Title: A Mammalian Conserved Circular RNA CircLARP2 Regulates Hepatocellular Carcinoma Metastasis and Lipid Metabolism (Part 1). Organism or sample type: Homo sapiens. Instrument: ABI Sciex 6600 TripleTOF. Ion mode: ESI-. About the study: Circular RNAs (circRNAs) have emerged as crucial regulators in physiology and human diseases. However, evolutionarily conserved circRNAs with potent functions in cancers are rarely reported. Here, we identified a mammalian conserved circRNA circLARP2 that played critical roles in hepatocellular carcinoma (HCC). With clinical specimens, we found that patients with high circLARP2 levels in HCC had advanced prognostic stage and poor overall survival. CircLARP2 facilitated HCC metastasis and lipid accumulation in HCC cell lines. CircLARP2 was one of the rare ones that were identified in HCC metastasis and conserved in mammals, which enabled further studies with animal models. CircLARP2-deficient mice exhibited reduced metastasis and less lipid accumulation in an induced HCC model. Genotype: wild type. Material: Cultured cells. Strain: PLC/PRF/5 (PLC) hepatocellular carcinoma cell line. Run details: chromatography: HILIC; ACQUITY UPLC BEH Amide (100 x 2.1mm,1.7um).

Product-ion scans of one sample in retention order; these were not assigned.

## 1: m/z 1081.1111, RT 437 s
peak 540.041 / 9999; peak 541.063 / 652; peak 1063.074 / 557

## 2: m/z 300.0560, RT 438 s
peak 58.031 / 318; peak 59.015 / 1813; peak 79.959 / 1224; peak 80.970 / 891; peak 83.015 / 424; peak 89.027 / 530; peak 96.960 / 9999; peak 100.045 / 2009; peak 101.029 / 530; peak 119.035 / 530; peak 142.052 / 318; peak 179.997 / 3628

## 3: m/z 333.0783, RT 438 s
peak 78.961 / 2973; peak 96.970 / 954; peak 152.993 / 9999; peak 171.006 / 1330; peak 241.009 / 6259; peak 259.020 / 466; peak 300.046 / 460

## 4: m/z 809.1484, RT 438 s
peak 384.980 / 133; peak 402.988 / 347; peak 403.996 / 69; peak 405.002 / 112; peak 485.123 / 81; peak 526.091 / 300; peak 565.072 / 106; peak 606.066 / 1273; peak 607.073 / 110; peak 684.057 / 124; peak 809.150 / 9999

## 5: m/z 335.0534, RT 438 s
peak 78.960 / 5351; peak 98.977 / 1338; peak 99.059 / 1338; peak 113.034 / 1338; peak 153.002 / 9999; peak 155.002 / 4013; peak 155.012 / 1338; peak 173.008 / 1338; peak 238.902 / 2676; peak 241.016 / 2676; peak 243.018 / 4013

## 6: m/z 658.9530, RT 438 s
peak 78.962 / 533; peak 158.929 / 711; peak 238.887 / 1135; peak 283.054 / 533; peak 334.917 / 711; peak 384.983 / 1499; peak 386.982 / 711; peak 402.991 / 2070; peak 464.955 / 2763; peak 499.009 / 711; peak 560.965 / 1189; peak 562.910 / 889; peak 609.082 / 9999; peak 658.960 / 885

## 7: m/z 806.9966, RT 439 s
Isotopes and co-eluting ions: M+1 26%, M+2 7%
peak 402.991 / 9999; peak 482.956 / 335

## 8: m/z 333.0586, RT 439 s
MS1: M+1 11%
peak 78.961 / 3603; peak 96.974 / 851; peak 153.000 / 9999; peak 171.008 / 1230; peak 241.016 / 6430; peak 259.027 / 476; peak 333.060 / 4191

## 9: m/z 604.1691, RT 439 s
peak 78.961 / 1691; peak 111.017 / 1258; peak 158.924 / 5703; peak 176.933 / 1007; peak 262.009 / 1007; peak 280.017 / 1007; peak 282.039 / 3291; peak 300.058 / 1565; peak 341.973 / 1007; peak 362.001 / 1007; peak 380.017 / 5122; peak 384.986 / 3093; peak 402.988 / 9999; peak 563.057 / 5825

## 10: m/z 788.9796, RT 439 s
peak 384.980 / 3298; peak 403.002 / 797; peak 464.949 / 9999; peak 482.959 / 611; peak 606.062 / 507; peak 629.041 / 774; peak 691.014 / 1353; peak 709.018 / 2221

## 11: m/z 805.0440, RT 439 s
peak 272.962 / 1155; peak 384.989 / 9999; peak 402.991 / 3424; peak 403.013 / 2311; peak 464.949 / 5954; peak 481.000 / 7001; peak 482.947 / 1155; peak 498.987 / 1155; peak 499.015 / 4553; peak 690.980 / 1155; peak 691.002 / 1733; peak 709.022 / 4785; peak 725.065 / 1155; peak 788.984 / 4841

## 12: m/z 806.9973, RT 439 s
peak 402.991 / 9999; peak 482.956 / 351

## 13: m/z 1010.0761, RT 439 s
peak 402.991 / 2800; peak 606.069 / 9999; peak 607.069 / 326; peak 806.997 / 323; peak 1010.071 / 472

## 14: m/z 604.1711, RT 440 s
peak 78.958 / 571; peak 96.967 / 571; peak 111.020 / 856; peak 158.924 / 1720; peak 241.003 / 1142; peak 272.957 / 1556; peak 282.034 / 1427; peak 290.962 / 1142; peak 333.047 / 856; peak 361.993 / 1142; peak 380.009 / 4228; peak 384.983 / 1998; peak 402.994 / 9999; peak 494.049 / 856

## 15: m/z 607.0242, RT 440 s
peak 78.958 / 1006; peak 158.926 / 809; peak 272.959 / 1405; peak 282.039 / 4018; peak 283.042 / 2527; peak 300.049 / 990; peak 323.028 / 1465; peak 324.029 / 1539; peak 362.004 / 3458; peak 363.005 / 2734; peak 384.983 / 9314; peak 385.982 / 9999; peak 402.991 / 2759; peak 403.996 / 2900

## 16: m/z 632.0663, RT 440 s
peak 272.957 / 506; peak 282.036 / 506; peak 308.031 / 506; peak 361.999 / 506; peak 384.978 / 2946; peak 387.997 / 629; peak 410.979 / 690; peak 424.977 / 632; peak 585.050 / 632; peak 607.080 / 4353; peak 614.048 / 2054; peak 628.044 / 3894; peak 629.059 / 632; peak 632.076 / 9999

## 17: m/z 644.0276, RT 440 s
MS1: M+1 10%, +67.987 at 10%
peak 158.929 / 328; peak 238.891 / 3969; peak 417.970 / 2020; peak 440.937 / 491; peak 459.975 / 491; peak 465.937 / 655; peak 510.986 / 1189; peak 528.999 / 491; peak 601.022 / 2678; peak 607.069 / 819; peak 628.048 / 1611; peak 632.061 / 1439; peak 632.090 / 655; peak 644.026 / 9999

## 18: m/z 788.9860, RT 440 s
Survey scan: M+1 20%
peak 384.978 / 1750; peak 402.996 / 558; peak 464.945 / 6279; peak 465.955 / 405; peak 482.959 / 591; peak 629.055 / 491; peak 644.012 / 300; peak 690.991 / 964; peak 709.003 / 358; peak 788.980 / 9999

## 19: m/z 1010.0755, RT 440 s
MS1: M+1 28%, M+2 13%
peak 402.988 / 332; peak 606.066 / 9999; peak 806.993 / 334; peak 1010.062 / 587

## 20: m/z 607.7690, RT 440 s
peak 78.960 / 1481; peak 158.926 / 1359; peak 282.034 / 2795; peak 284.043 / 2357; peak 323.023 / 1313; peak 325.029 / 1680; peak 362.002 / 1840; peak 364.004 / 2764; peak 384.983 / 5598; peak 385.982 / 4097; peak 386.987 / 9999; peak 402.991 / 1920; peak 403.999 / 1316; peak 404.996 / 3148

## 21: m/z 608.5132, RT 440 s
peak 78.957 / 4461; peak 158.928 / 2709; peak 274.960 / 2393; peak 282.036 / 4458; peak 284.043 / 4100; peak 323.028 / 2446; peak 362.002 / 2554; peak 363.005 / 2495; peak 364.007 / 4413; peak 384.983 / 8253; peak 385.987 / 4765; peak 386.985 / 9999; peak 387.991 / 2959; peak 404.993 / 4542

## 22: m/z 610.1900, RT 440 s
peak 78.958 / 1788; peak 282.036 / 3080; peak 284.034 / 2101; peak 364.004 / 2069; peak 384.986 / 4082; peak 385.993 / 3307; peak 386.993 / 6650; peak 387.983 / 2659; peak 388.989 / 3523; peak 402.994 / 1857; peak 404.988 / 1586; peak 407.001 / 1360; peak 606.073 / 4073; peak 608.071 / 9999

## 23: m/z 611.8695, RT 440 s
peak 273.961 / 2079; peak 300.046 / 2079; peak 306.019 / 2079; peak 324.031 / 2079; peak 384.989 / 3117; peak 385.993 / 2079; peak 386.963 / 2079; peak 386.982 / 2079; peak 388.989 / 3117; peak 404.993 / 3117; peak 608.046 / 3117; peak 608.078 / 5170; peak 609.065 / 4157; peak 610.089 / 9999

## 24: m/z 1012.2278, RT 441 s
peak 403.000 / 1285; peak 403.996 / 320; peak 606.076 / 5976; peak 607.073 / 4609; peak 608.071 / 9999; peak 609.062 / 419; peak 808.986 / 713; peak 923.333 / 376; peak 1012.230 / 6562

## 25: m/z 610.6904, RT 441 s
peak 78.960 / 4747; peak 158.920 / 3560; peak 160.932 / 3560; peak 238.891 / 5933; peak 305.022 / 3560; peak 323.028 / 5933; peak 366.015 / 3560; peak 384.986 / 6953; peak 385.979 / 3560; peak 386.985 / 5933; peak 402.988 / 6726; peak 606.073 / 9999; peak 607.066 / 5933; peak 608.067 / 5933

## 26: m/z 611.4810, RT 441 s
peak 78.956 / 3333; peak 160.927 / 3333; peak 176.931 / 3333; peak 282.034 / 3333; peak 284.036 / 6666; peak 302.038 / 3333; peak 365.018 / 6666; peak 384.989 / 6666; peak 388.000 / 9999; peak 389.011 / 6666; peak 389.979 / 6666; peak 405.002 / 6666; peak 606.070 / 6666; peak 608.064 / 6666

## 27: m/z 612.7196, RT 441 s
peak 323.023 / 9999; peak 323.036 / 6663; peak 384.983 / 3332; peak 409.957 / 3332

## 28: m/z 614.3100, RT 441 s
peak 78.960 / 6000; peak 158.924 / 3999; peak 210.992 / 1999; peak 305.005 / 1999; peak 323.033 / 9999; peak 324.021 / 1999; peak 349.012 / 1999; peak 369.980 / 3999; peak 370.001 / 6000; peak 403.000 / 3999; peak 410.976 / 6000; peak 428.978 / 3999; peak 502.014 / 1999; peak 516.097 / 3999

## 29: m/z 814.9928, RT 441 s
peak 402.985 / 509; peak 490.900 / 509; peak 490.950 / 9999; peak 491.934 / 509; peak 614.059 / 509; peak 716.995 / 509

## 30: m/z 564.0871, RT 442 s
peak 78.958 / 5796; peak 96.972 / 6530; peak 158.924 / 9083; peak 176.941 / 8508; peak 238.889 / 9999; peak 282.045 / 9083; peak 283.049 / 5447; peak 300.044 / 9366; peak 301.047 / 5429; peak 341.973 / 4287; peak 342.980 / 4938; peak 360.989 / 4287; peak 363.004 / 4287; peak 466.094 / 4916
